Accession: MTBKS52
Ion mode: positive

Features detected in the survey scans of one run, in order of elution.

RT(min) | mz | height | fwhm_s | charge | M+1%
17.18 | 629.578 | 3.4e1 | 10 | - | -
17.18 | 413.276 | 3.3e1 | 6 | - | -
17.18 | 687.655 | 2.8e1 | 6 | - | -
17.18 | 573.510 | 2.6e1 | 3 | - | -
17.18 | 508.495 | 2.5e1 | 4 | - | -
17.18 | 556.589 | 2.4e1 | 6 | - | -
17.18 | 512.506 | 2.3e1 | 7 | - | -
17.18 | 555.459 | 1.2e1 | 4 | - | -
17.18 | 124.086 | 1.0e1 | 8 | - | -
17.18 | 552.553 | 5.8e1 | 5 | - | -
17.18 | 550.530 | 5.1e1 | 4 | - | -
17.18 | 419.317 | 4.3e1 | 3 | - | -
17.18 | 522.507 | 3.4e1 | 6 | - | -
17.18 | 539.531 | 3.0e1 | 5 | - | -
17.18 | 549.517 | 3.0e1 | 11 | - | -
17.18 | 643.589 | 2.9e1 | 9 | - | -
17.18 | 496.482 | 2.9e1 | 7 | - | -
17.18 | 103.960 | 2.8e1 | 12 | - | -
17.18 | 441.297 | 2.8e1 | 11 | - | -
17.18 | 326.883 | 1.4e1 | 3 | - | -
17.18 | 504.465 | 1.3e1 | 6 | - | -
17.18 | 420.329 | 1.0e1 | 7 | - | -
17.19 | 616.580 | 5.2e1 | 6 | - | -
17.19 | 623.616 | 5.1e1 | 5 | - | -
17.19 | 562.538 | 4.7e1 | 8 | - | -
17.19 | 601.547 | 3.6e1 | 5 | - | -
17.19 | 684.643 | 2.8e1 | 7 | - | -
17.19 | 761.747 | 9.3e0 | 3 | - | -
17.20 | 635.633 | 5.2e1 | 8 | - | -
17.20 | 443.334 | 3.1e1 | 14 | - | -
17.20 | 521.492 | 2.0e1 | 7 | - | -
17.20 | 491.434 | 1.3e1 | 4 | - | -
17.20 | 124.092 | 1.0e1 | 4 | - | -
17.21 | 524.519 | 4.8e1 | 11 | - | -
17.21 | 576.544 | 4.3e1 | 5 | - | -
17.21 | 637.642 | 3.8e1 | 5 | - | -
17.21 | 532.485 | 2.4e1 | 10 | - | -
17.21 | 506.474 | 2.2e1 | 4 | - | -
17.21 | 136.024 | 1.5e1 | 4 | - | -
17.21 | 259.166 | 1.4e1 | 4 | - | -
17.22 | 580.578 | 5.9e1 | 7 | - | -
17.22 | 552.543 | 5.2e1 | 5 | - | -
17.22 | 591.570 | 4.4e1 | 6 | - | -
17.22 | 615.534 | 3.4e1 | 5 | - | -
17.22 | 553.552 | 3.4e1 | 4 | - | -
17.22 | 567.572 | 3.2e1 | 4 | - | -
17.22 | 748.735 | 2.8e1 | 4 | - | -
17.22 | 587.532 | 2.7e1 | 3 | - | -
17.22 | 528.552 | 1.6e1 | 6 | - | -
17.22 | 571.597 | 1.3e1 | 5 | - | -
17.23 | 586.540 | 2.8e1 | 4 | - | -
17.23 | 158.969 | 2.2e1 | 7 | - | -
17.23 | 526.419 | 2.2e1 | 5 | - | -
17.23 | 544.485 | 2.1e1 | 4 | - | -
17.23 | 480.450 | 1.7e1 | 3 | - | -
17.23 | 229.145 | 1.5e1 | 6 | - | -
17.23 | 786.755 | 1.3e1 | 5 | - | -
17.23 | 688.661 | 4.4e1 | 13 | - | -
17.23 | 273.171 | 3.9e1 | 8 | - | -
17.23 | 579.567 | 3.8e1 | 5 | - | -
17.23 | 215.128 | 1.8e1 | 8 | - | -
17.23 | 111.024 | 8.3e0 | 6 | - | -
17.24 | 588.547 | 4.5e1 | 8 | - | -
17.24 | 146.987 | 3.5e1 | 7 | - | -
17.24 | 226.954 | 2.8e1 | 5 | - | -
17.24 | 555.561 | 2.5e1 | 7 | - | -
17.24 | 537.521 | 2.1e1 | 4 | - | -
17.24 | 750.700 | 2.1e1 | 5 | - | -
17.24 | 766.734 | 1.4e1 | 6 | - | -
17.25 | 568.575 | 5.5e1 | 5 | - | -
17.25 | 644.606 | 4.7e1 | 10 | - | -
17.25 | 602.557 | 4.4e1 | 9 | - | -
17.25 | 680.674 | 4.0e1 | 9 | - | -
17.25 | 600.547 | 3.2e1 | 2 | - | -
17.25 | 543.465 | 1.6e1 | 8 | - | -
17.26 | 646.625 | 6.0e1 | 5 | - | -
17.26 | 658.609 | 5.2e1 | 7 | - | -
17.26 | 690.681 | 5.1e1 | 12 | - | -
17.26 | 607.588 | 5.0e1 | 21 | - | -
17.26 | 574.528 | 4.3e1 | 10 | - | -
17.26 | 628.573 | 4.1e1 | 18 | - | -
17.26 | 522.495 | 3.2e1 | 4 | - | -
17.26 | 512.518 | 3.2e1 | 4 | - | -
17.27 | 596.611 | 5.8e1 | 8 | - | -
17.27 | 619.584 | 4.9e1 | 8 | - | -
17.27 | 658.624 | 4.3e1 | 8 | - | -
17.27 | 616.578 | 4.3e1 | 14 | - | -
17.27 | 677.665 | 3.9e1 | 4 | - | -
17.27 | 601.548 | 3.8e1 | 8 | - | -
17.27 | 575.529 | 3.8e1 | 11 | - | -
17.27 | 546.496 | 3.5e1 | 6 | - | -
17.27 | 744.720 | 2.4e1 | 5 | - | -
17.27 | 497.480 | 1.1e1 | 6 | - | -
17.27 | 112.116 | 1.0e1 | 5 | - | -
17.27 | 664.472 | 9.1e0 | 3 | - | -
17.28 | 540.550 | 3.7e1 | 5 | - | -
17.28 | 631.588 | 3.5e1 | 4 | - | -
17.28 | 712.654 | 2.0e1 | 5 | - | -
17.28 | 170.099 | 1.5e1 | 6 | - | -
17.28 | 639.555 | 1.5e1 | 5 | - | -
17.29 | 578.570 | 5.4e1 | 5 | - | -
17.29 | 567.557 | 3.7e1 | 7 | - | -
17.29 | 498.512 | 2.7e1 | 4 | - | -
17.29 | 621.609 | 5.2e1 | 12 | - | -
17.29 | 550.534 | 5.0e1 | 6 | - | -
17.29 | 633.607 | 5.0e1 | 8 | - | -
17.29 | 534.504 | 3.5e1 | 13 | - | -
17.29 | 551.536 | 3.4e1 | 16 | - | -
17.29 | 691.655 | 2.7e1 | 4 | - | -
17.29 | 728.697 | 2.2e1 | 4 | - | -
17.29 | 587.521 | 2.1e1 | 5 | - | -
17.30 | 624.631 | 5.4e1 | 6 | - | -
17.30 | 582.585 | 5.1e1 | 3 | - | -
17.30 | 562.525 | 4.9e1 | 11 | - | -
17.30 | 649.650 | 4.9e1 | 5 | - | -
17.30 | 708.681 | 4.2e1 | 4 | - | -
17.30 | 613.561 | 2.5e1 | 5 | - | -
17.30 | 653.679 | 2.4e1 | 6 | - | -
17.30 | 518.462 | 2.0e1 | 6 | - | -
17.30 | 495.457 | 1.6e1 | 5 | - | -
17.30 | 500.525 | 1.6e1 | 9 | - | -
17.30 | 315.181 | 1.4e1 | 6 | - | -
17.31 | 604.574 | 5.9e1 | 10 | - | -
17.31 | 593.576 | 4.7e1 | 11 | - | -
17.31 | 563.533 | 4.4e1 | 17 | - | -
17.31 | 524.521 | 3.5e1 | 5 | 1 | 51
17.31 | 522.500 | 3.5e1 | 2 | - | -
17.31 | 508.487 | 2.9e1 | 9 | - | -
17.31 | 521.486 | 2.4e1 | 8 | - | -
17.31 | 391.294 | 1.8e1 | 6 | - | -
17.32 | 487.373 | 4.0e1 | 13 | - | -
17.32 | 638.674 | 3.5e1 | 4 | - | -
17.32 | 677.668 | 3.5e1 | 4 | - | -
17.32 | 663.456 | 1.4e1 | 5 | - | -
17.32 | 105.958 | 1.0e1 | 8 | - | -
17.33 | 610.622 | 6.0e1 | 20 | - | -
17.33 | 664.674 | 5.6e1 | 4 | - | -
17.33 | 605.579 | 5.3e1 | 7 | - | -
17.33 | 676.655 | 4.4e1 | 3 | - | -
17.33 | 603.561 | 4.1e1 | 11 | - | -
17.33 | 700.671 | 3.3e1 | 4 | - | -
17.33 | 684.634 | 2.9e1 | 5 | - | -
17.33 | 541.545 | 2.2e1 | 11 | - | -
17.33 | 611.518 | 1.9e1 | 5 | - | -
17.34 | 554.559 | 5.3e1 | 12 | - | -
17.34 | 630.588 | 5.1e1 | 12 | - | -
17.34 | 548.516 | 4.2e1 | 11 | - | -
17.34 | 567.567 | 3.8e1 | 7 | - | -
17.34 | 687.643 | 2.8e1 | 6 | - | -
17.34 | 573.513 | 2.4e1 | 4 | - | -
17.34 | 763.504 | 1.1e1 | 4 | - | -
17.34 | 499.519 | 9.1e0 | 5 | - | -
17.34 | 662.653 | 5.6e1 | 14 | - | -
17.34 | 406.327 | 1.5e1 | 7 | - | -
17.35 | 538.536 | 5.8e1 | 3 | - | -
17.35 | 607.597 | 4.4e1 | 4 | - | -
17.35 | 614.552 | 4.4e1 | 5 | - | -
17.35 | 507.463 | 2.5e1 | 6 | - | -
17.35 | 570.592 | 2.1e1 | 6 | - | -
17.35 | 731.710 | 1.6e1 | 6 | - | -
17.36 | 632.612 | 6.0e1 | 6 | - | -
17.36 | 649.636 | 4.5e1 | 7 | - | -
17.36 | 716.682 | 3.3e1 | 10 | - | -
17.36 | 509.482 | 2.3e1 | 5 | - | -
17.36 | 171.160 | 1.1e1 | 4 | - | -
17.37 | 619.597 | 4.1e1 | 5 | - | -
17.37 | 672.646 | 4.1e1 | 8 | - | -
17.37 | 588.534 | 4.0e1 | 3 | - | -
17.37 | 784.720 | 1.2e1 | 3 | - | -
17.37 | 625.525 | 1.1e1 | 4 | - | -
17.38 | 633.607 | 5.2e1 | 13 | - | -
17.38 | 603.550 | 3.8e1 | 4 | - | -
17.38 | 591.553 | 3.8e1 | 5 | - | -
17.38 | 273.169 | 3.4e1 | 3 | - | -
17.38 | 549.510 | 3.1e1 | 8 | - | -
17.38 | 547.502 | 2.7e1 | 4 | - | -
17.38 | 561.512 | 2.6e1 | 18 | - | -
17.38 | 158.969 | 2.3e1 | 7 | - | -
17.38 | 129.994 | 1.9e1 | 12 | - | -
17.38 | 745.712 | 1.6e1 | 5 | - | -
17.38 | 517.438 | 1.2e1 | 4 | - | -
17.39 | 688.662 | 4.8e1 | 10 | 1 | 59
17.39 | 644.600 | 4.4e1 | 14 | - | -
17.39 | 581.579 | 4.4e1 | 16 | - | -
17.39 | 553.562 | 3.1e1 | 4 | - | -
17.39 | 482.388 | 1.7e1 | 3 | - | -
17.39 | 660.639 | 5.2e1 | 7 | - | -
17.39 | 265.973 | 3.1e1 | 4 | - | -
17.39 | 526.419 | 2.3e1 | 8 | - | -
17.39 | 526.544 | 2.1e1 | 4 | - | -
17.39 | 391.289 | 1.9e1 | 4 | - | -
17.39 | 511.496 | 1.6e1 | 7 | - | -
17.39 | 421.345 | 1.2e1 | 8 | - | -
17.39 | 326.885 | 1.2e1 | 6 | - | -
17.40 | 635.628 | 5.0e1 | 14 | - | -
17.40 | 540.550 | 4.9e1 | 8 | - | -
17.40 | 577.538 | 4.5e1 | 8 | - | -
17.40 | 642.607 | 2.6e1 | 3 | - | -
17.40 | 469.930 | 1.0e1 | 7 | - | -
17.41 | 604.582 | 5.8e1 | 6 | - | -
17.41 | 595.596 | 4.4e1 | 4 | - | -
17.41 | 643.587 | 4.0e1 | 8 | - | -
17.41 | 546.499 | 2.8e1 | 4 | - | -
17.41 | 693.607 | 2.3e1 | 5 | - | -
17.41 | 699.664 | 1.9e1 | 8 | - | -
17.41 | 527.543 | 1.4e1 | 6 | - | -
17.42 | 558.502 | 2.5e1 | 10 | - | -
17.42 | 539.536 | 2.5e1 | 5 | - | -
17.42 | 487.360 | 2.3e1 | 8 | - | -
17.42 | 556.575 | 2.0e1 | 5 | - | -
17.42 | 514.532 | 1.6e1 | 5 | - | -
17.42 | 136.032 | 1.4e1 | 10 | - | -
17.42 | 173.088 | 1.2e1 | 7 | - | -
17.43 | 576.542 | 5.7e1 | 4 | - | -
17.43 | 158.967 | 2.3e1 | 4 | - | -
17.43 | 430.907 | 1.1e1 | 5 | - | -
17.44 | 609.599 | 4.7e1 | 10 | - | -
17.44 | 524.510 | 3.3e1 | 5 | - | -
17.44 | 575.530 | 3.2e1 | 7 | - | -
17.44 | 551.536 | 3.0e1 | 9 | - | -
17.44 | 572.511 | 2.5e1 | 4 | - | -
17.44 | 698.660 | 2.4e1 | 4 | - | -
17.44 | 399.310 | 2.1e1 | 4 | - | -
17.44 | 541.557 | 1.7e1 | 3 | - | -
17.44 | 478.439 | 1.4e1 | 3 | - | -
17.45 | 576.552 | 5.9e1 | 6 | - | -
17.45 | 602.565 | 5.2e1 | 18 | - | -
17.45 | 645.604 | 4.0e1 | 10 | - | -
17.45 | 549.525 | 3.0e1 | 4 | - | -
17.45 | 669.614 | 2.8e1 | 8 | - | -
17.45 | 701.669 | 2.7e1 | 6 | - | -
17.45 | 584.599 | 2.7e1 | 5 | - | -
17.45 | 764.753 | 1.8e1 | 4 | - | -
17.45 | 536.514 | 4.7e1 | 14 | - | -
17.45 | 565.539 | 3.9e1 | 7 | - | -
17.45 | 670.619 | 3.1e1 | 5 | - | -
17.45 | 555.584 | 2.3e1 | 5 | - | -
17.45 | 742.712 | 1.8e1 | 3 | - | -
17.46 | 564.545 | 5.6e1 | 10 | - | -
17.46 | 629.569 | 3.2e1 | 5 | - | -
17.46 | 687.652 | 2.8e1 | 10 | - | -
17.47 | 630.588 | 4.8e1 | 4 | - | -
17.47 | 538.529 | 4.4e1 | 3 | - | -
17.47 | 768.695 | 1.2e1 | 4 | - | -
17.48 | 605.573 | 4.8e1 | 11 | - | -
17.48 | 588.547 | 3.7e1 | 8 | - | -
17.48 | 574.533 | 3.5e1 | 3 | - | -
17.48 | 586.527 | 3.2e1 | 8 | - | -
17.48 | 655.595 | 3.0e1 | 4 | - | -
17.48 | 265.966 | 2.9e1 | 17 | - | -
17.48 | 413.269 | 2.9e1 | 4 | - | -
17.48 | 519.456 | 2.2e1 | 10 | - | -
17.49 | 562.533 | 4.7e1 | 9 | - | -
17.49 | 538.536 | 4.5e1 | 9 | - | -
17.49 | 644.608 | 4.3e1 | 4 | - | -
17.49 | 706.702 | 3.1e1 | 4 | - | -
17.49 | 695.674 | 3.0e1 | 4 | - | -
17.49 | 484.492 | 2.1e1 | 6 | - | -
17.49 | 733.720 | 1.9e1 | 4 | - | -
17.49 | 170.097 | 1.5e1 | 5 | - | -
17.49 | 523.514 | 1.4e1 | 5 | - | -
17.49 | 751.718 | 1.2e1 | 4 | - | -
17.49 | 147.939 | 9.9e0 | 6 | - | -
17.50 | 568.577 | 5.3e1 | 12 | - | -
17.50 | 652.665 | 5.2e1 | 6 | - | -
17.50 | 526.527 | 2.5e1 | 4 | - | -
17.50 | 124.092 | 1.5e1 | 3 | - | -
17.50 | 514.545 | 1.4e1 | 7 | - | -
17.50 | 552.548 | 5.6e1 | 14 | - | -
17.50 | 603.556 | 3.7e1 | 10 | - | -
17.50 | 661.648 | 3.7e1 | 3 | - | -
17.50 | 520.482 | 2.6e1 | 5 | - | -
17.50 | 752.705 | 2.2e1 | 6 | - | -
17.50 | 728.709 | 2.0e1 | 4 | - | -
17.51 | 632.607 | 4.9e1 | 7 | - | -
17.51 | 601.538 | 4.5e1 | 10 | - | -
17.51 | 536.524 | 3.4e1 | 4 | - | -
17.51 | 710.671 | 2.8e1 | 7 | - | -
17.51 | 533.484 | 2.6e1 | 6 | - | -
17.51 | 585.519 | 2.1e1 | 4 | - | -
17.51 | 438.384 | 1.0e1 | 4 | - | -
17.52 | 582.591 | 5.2e1 | 7 | - | -
17.52 | 714.670 | 5.0e1 | 5 | - | -
17.52 | 602.555 | 4.8e1 | 8 | - | -
17.52 | 616.571 | 4.3e1 | 9 | - | -
17.52 | 672.631 | 4.2e1 | 5 | - | -
17.52 | 510.490 | 3.9e1 | 8 | - | -
17.52 | 560.512 | 3.6e1 | 6 | - | -
17.52 | 561.516 | 3.1e1 | 5 | - | -
17.52 | 750.708 | 2.5e1 | 4 | - | -
17.52 | 684.656 | 2.5e1 | 5 | - | -
17.52 | 508.493 | 2.4e1 | 6 | - | -
17.52 | 173.082 | 8.8e0 | 9 | - | -
17.53 | 662.659 | 5.3e1 | 8 | - | -
17.53 | 576.542 | 4.6e1 | 8 | - | -
17.53 | 550.531 | 4.6e1 | 8 | - | -
17.53 | 577.548 | 3.8e1 | 5 | - | -
17.53 | 554.567 | 3.6e1 | 4 | - | -
17.53 | 696.658 | 3.3e1 | 7 | - | -
17.53 | 611.633 | 3.0e1 | 8 | - | -
17.53 | 569.574 | 2.8e1 | 5 | - | -
17.53 | 599.525 | 2.8e1 | 5 | - | -
17.53 | 583.603 | 2.7e1 | 5 | - | -
17.53 | 571.487 | 2.1e1 | 4 | - | -
17.53 | 532.501 | 2.0e1 | 6 | - | -
17.53 | 476.421 | 1.1e1 | 4 | - | -
17.54 | 657.603 | 3.4e1 | 5 | - | -
17.54 | 615.553 | 3.2e1 | 4 | - | -
17.54 | 549.509 | 3.1e1 | 6 | - | -
17.54 | 521.486 | 2.3e1 | 4 | - | -
17.54 | 619.436 | 1.0e1 | 6 | - | -
17.55 | 624.631 | 5.8e1 | 5 | - | -
17.55 | 658.613 | 4.4e1 | 4 | - | -
17.55 | 546.491 | 2.9e1 | 6 | - | -
17.55 | 726.665 | 1.7e1 | 5 | - | -
17.56 | 619.598 | 4.2e1 | 4 | - | -
17.56 | 563.535 | 3.9e1 | 8 | - | -
17.56 | 535.506 | 2.5e1 | 3 | - | -
17.56 | 555.569 | 2.2e1 | 8 | - | -
17.56 | 705.615 | 1.4e1 | 3 | - | -
17.56 | 569.472 | 1.4e1 | 5 | - | -
17.56 | 454.439 | 1.1e1 | 4 | - | -
17.56 | 768.744 | 1.0e1 | 5 | - | -
17.56 | 651.655 | 3.8e1 | 6 | - | -
17.56 | 663.644 | 3.5e1 | 3 | - | -
17.56 | 548.515 | 3.3e1 | 6 | - | -
17.56 | 717.675 | 2.1e1 | 5 | - | -
17.57 | 567.562 | 3.5e1 | 10 | - | -
17.57 | 565.546 | 3.3e1 | 7 | - | -
17.57 | 551.522 | 3.1e1 | 5 | - | -
17.57 | 391.291 | 1.6e1 | 3 | - | -
17.58 | 182.195 | 4.9e1 | 28 | - | -
17.58 | 574.528 | 3.3e1 | 6 | - | -
17.58 | 641.582 | 3.0e1 | 4 | - | -
17.58 | 670.618 | 2.9e1 | 3 | - | -
17.58 | 339.348 | 2.6e1 | 5 | - | -
17.58 | 542.560 | 1.5e1 | 5 | - | -
17.58 | 170.102 | 1.3e1 | 4 | - | -
17.58 | 812.736 | 9.1e0 | 6 | - | -
17.60 | 632.616 | 5.8e1 | 2 | - | -
17.60 | 615.559 | 3.2e1 | 5 | - | -
17.60 | 637.635 | 3.1e1 | 3 | - | -
17.60 | 601.549 | 2.6e1 | 3 | - | -
17.61 | 605.577 | 3.8e1 | 4 | - | -
17.61 | 639.656 | 2.8e1 | 8 | - | -
17.61 | 530.461 | 1.7e1 | 5 | - | -
17.61 | 147.984 | 1.1e1 | 4 | - | -
17.61 | 568.578 | 4.5e1 | 3 | - | -
17.61 | 523.509 | 2.9e1 | 4 | - | -
17.61 | 326.886 | 2.6e1 | 3 | - | -
17.61 | 250.180 | 1.3e1 | 6 | - | -
17.61 | 808.794 | 1.2e1 | 5 | - | -
17.61 | 517.448 | 9.1e0 | 4 | - | -
17.62 | 683.639 | 3.3e1 | 8 | - | -
17.62 | 655.600 | 2.6e1 | 5 | - | -
17.62 | 520.485 | 2.4e1 | 13 | - | -
17.63 | 661.631 | 4.8e1 | 10 | - | -
17.63 | 588.537 | 4.8e1 | 5 | - | -
17.63 | 657.595 | 3.9e1 | 5 | - | -
17.63 | 561.520 | 3.3e1 | 3 | - | -
17.63 | 563.525 | 2.6e1 | 5 | - | -
17.63 | 541.563 | 1.7e1 | 7 | - | -
17.63 | 217.111 | 1.6e1 | 5 | - | -
17.64 | 590.559 | 5.3e1 | 10 | - | -
17.64 | 667.683 | 3.3e1 | 7 | - | -
17.64 | 714.681 | 2.9e1 | 3 | - | -
17.64 | 102.092 | 2.3e1 | 4 | - | -
17.65 | 652.647 | 4.9e1 | 7 | - | -
17.65 | 600.556 | 3.5e1 | 8 | - | -
17.65 | 670.631 | 3.4e1 | 3 | - | -
17.65 | 671.620 | 3.2e1 | 17 | - | -
17.65 | 129.995 | 2.9e1 | 6 | - | -
17.65 | 760.726 | 2.5e1 | 6 | - | -
17.66 | 566.887 | 5.3e1 | 5 | - | -
17.66 | 498.905 | 5.0e1 | 4 | - | -
17.66 | 688.645 | 4.6e1 | 3 | - | -
17.66 | 562.522 | 4.4e1 | 7 | - | -
17.66 | 504.442 | 1.4e1 | 6 | - | -
17.67 | 566.896 | 5.8e1 | 5 | - | -
17.67 | 640.601 | 3.8e1 | 5 | - | -
17.67 | 600.541 | 2.6e1 | 7 | - | -
17.67 | 673.889 | 2.0e1 | 5 | - | -
17.67 | 577.546 | 4.1e1 | 4 | - | -
17.67 | 732.707 | 3.7e1 | 5 | - | -
17.67 | 571.498 | 3.2e1 | 3 | - | -
17.67 | 561.510 | 3.1e1 | 5 | - | -
17.67 | 770.862 | 3.1e1 | 4 | - | -
17.67 | 656.601 | 3.0e1 | 11 | - | -
17.67 | 697.655 | 2.8e1 | 9 | - | -
17.67 | 102.094 | 2.2e1 | 4 | - | -
17.67 | 509.470 | 1.7e1 | 4 | - | -
17.68 | 672.624 | 4.5e1 | 4 | - | -
17.68 | 802.786 | 4.2e1 | 5 | - | -
17.68 | 642.587 | 3.4e1 | 5 | - | -
17.68 | 605.901 | 2.8e1 | 8 | - | -
17.68 | 406.333 | 1.9e1 | 5 | - | -
17.68 | 530.482 | 1.7e1 | 3 | - | -
17.68 | 796.747 | 1.2e1 | 3 | - | -
17.68 | 486.257 | 1.0e1 | 4 | - | -
17.69 | 554.567 | 5.3e1 | 8 | - | -
